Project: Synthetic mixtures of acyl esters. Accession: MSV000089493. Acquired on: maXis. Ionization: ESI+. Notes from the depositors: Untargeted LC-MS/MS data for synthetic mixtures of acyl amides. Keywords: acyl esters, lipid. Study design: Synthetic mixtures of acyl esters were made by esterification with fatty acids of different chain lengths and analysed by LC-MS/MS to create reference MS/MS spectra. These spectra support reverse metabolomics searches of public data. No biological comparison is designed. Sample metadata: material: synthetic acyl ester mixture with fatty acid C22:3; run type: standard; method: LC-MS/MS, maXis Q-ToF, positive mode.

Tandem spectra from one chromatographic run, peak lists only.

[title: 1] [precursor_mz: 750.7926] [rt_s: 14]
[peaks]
<196.8660, 27>
<198.8623, 22>
<200.8570, 13>
<206.8942, 30>
<208.8923, 14>
<254.8239, 76>
<256.8205, 100>
<258.8173, 38>
<260.8170, 11>
<264.8522, 21>
<266.8517, 25>
<312.7812, 14>
<314.7784, 24>
<316.7763, 21>
<370.7399, 19>
<372.7365, 33>
<374.7354, 16>
<380.7669, 14>
<382.7666, 21>
<430.6960, 23>
<432.6907, 18>
<440.7282, 10>

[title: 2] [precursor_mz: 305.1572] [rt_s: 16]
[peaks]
<152.9447, 15>
<155.0231, 5>
<159.0053, 7>
<165.0063, 5>
<170.9543, 16>
<188.9654, 20>
<212.0434, 5>
<303.1429, 7>
<303.1719, 7>
<305.1577, 100>

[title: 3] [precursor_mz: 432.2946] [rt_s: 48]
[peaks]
<147.1165, 16>
<149.1366, 17>
<159.1178, 23>
<163.1486, 29>
<177.0893, 15>
<209.1906, 25>
<245.1744, 15>
<249.1860, 23>
<258.1961, 14>
<261.1906, 16>
<277.2169, 40>
<297.2178, 15>
<303.1933, 25>
<307.1913, 98>
<308.1893, 27>
<319.2282, 14>
<333.2443, 23>
<343.2265, 61>
<344.2312, 16>
<361.2367, 100>
<362.1981, 14>
<362.2418, 30>

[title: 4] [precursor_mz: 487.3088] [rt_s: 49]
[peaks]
<159.1169, 4>
<199.1470, 4>
<213.1641, 7>
<227.1785, 3>
<245.1532, 6>
<337.2538, 6>
<355.2631, 100>
<356.2666, 29>
<357.2682, 4>
<373.2743, 12>
<374.2756, 4>

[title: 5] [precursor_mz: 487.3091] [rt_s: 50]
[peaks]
<159.1164, 4>
<199.1480, 3>
<213.1638, 6>
<245.1536, 6>
<261.1839, 3>
<319.2433, 3>
<337.2529, 5>
<355.2635, 100>
<356.2672, 27>
<357.2692, 4>
<373.2739, 11>

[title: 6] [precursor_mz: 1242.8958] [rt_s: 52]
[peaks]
<355.2631, 40>
<356.2680, 10>
<373.2736, 91>
<374.2770, 26>
<375.2801, 4>
<391.2853, 13>
<392.2879, 4>
<426.3216, 100>
<427.3253, 29>
<428.3280, 5>
<431.2764, 11>
<799.5730, 8>
<800.5754, 5>
<817.5826, 52>
<818.5851, 27>
<819.5881, 7>
<834.6112, 8>
<835.6108, 4>
<839.5615, 5>

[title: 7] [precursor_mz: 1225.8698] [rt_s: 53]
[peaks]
<355.2633, 54>
<356.2668, 15>
<373.2738, 100>
<374.2768, 27>
<375.2812, 3>
<391.2841, 8>
<799.5730, 7>
<800.5760, 5>
<817.5822, 25>
<818.5854, 14>
<819.5867, 3>

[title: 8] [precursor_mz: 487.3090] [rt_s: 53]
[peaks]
<145.1005, 4>
<147.1170, 3>
<159.1161, 4>
<199.1481, 4>
<213.1632, 7>
<227.1797, 4>
<245.1536, 7>
<247.1692, 3>
<261.1860, 3>
<337.2526, 6>
<355.2633, 100>
<356.2665, 31>
<357.2709, 4>
<373.2744, 12>

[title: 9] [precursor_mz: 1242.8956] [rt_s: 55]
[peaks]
<355.2634, 38>
<356.2675, 11>
<373.2743, 87>
<374.2774, 24>
<391.2852, 14>
<426.3216, 100>
<427.3252, 28>
<428.3273, 4>
<431.2759, 11>
<799.5728, 7>
<800.5760, 4>
<817.5825, 49>
<818.5864, 26>
<819.5894, 8>
<834.6100, 6>
<835.6131, 3>
<839.5632, 4>

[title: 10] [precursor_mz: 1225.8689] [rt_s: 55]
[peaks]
<355.2633, 56>
<356.2670, 15>
<373.2739, 100>
<374.2775, 25>
<375.2800, 4>
<391.2834, 6>
<799.5723, 8>
<800.5742, 4>
<817.5832, 22>
<818.5837, 12>
<819.5890, 3>

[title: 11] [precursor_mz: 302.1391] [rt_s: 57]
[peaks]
<145.0997, 58>
<146.9980, 86>
<155.0198, 93>
<157.0154, 50>
<169.0740, 59>
<183.0193, 60>
<207.0903, 52>
<224.1242, 100>
<231.0943, 59>
<233.1538, 75>
<254.1202, 51>
<261.1018, 61>

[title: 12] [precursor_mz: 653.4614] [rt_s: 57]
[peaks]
<162.1360, 3>
<203.1276, 5>
<213.1605, 6>
<247.1607, 3>
<337.2560, 5>
<355.2650, 100>
<356.2689, 22>
<373.2725, 18>
<374.2721, 6>
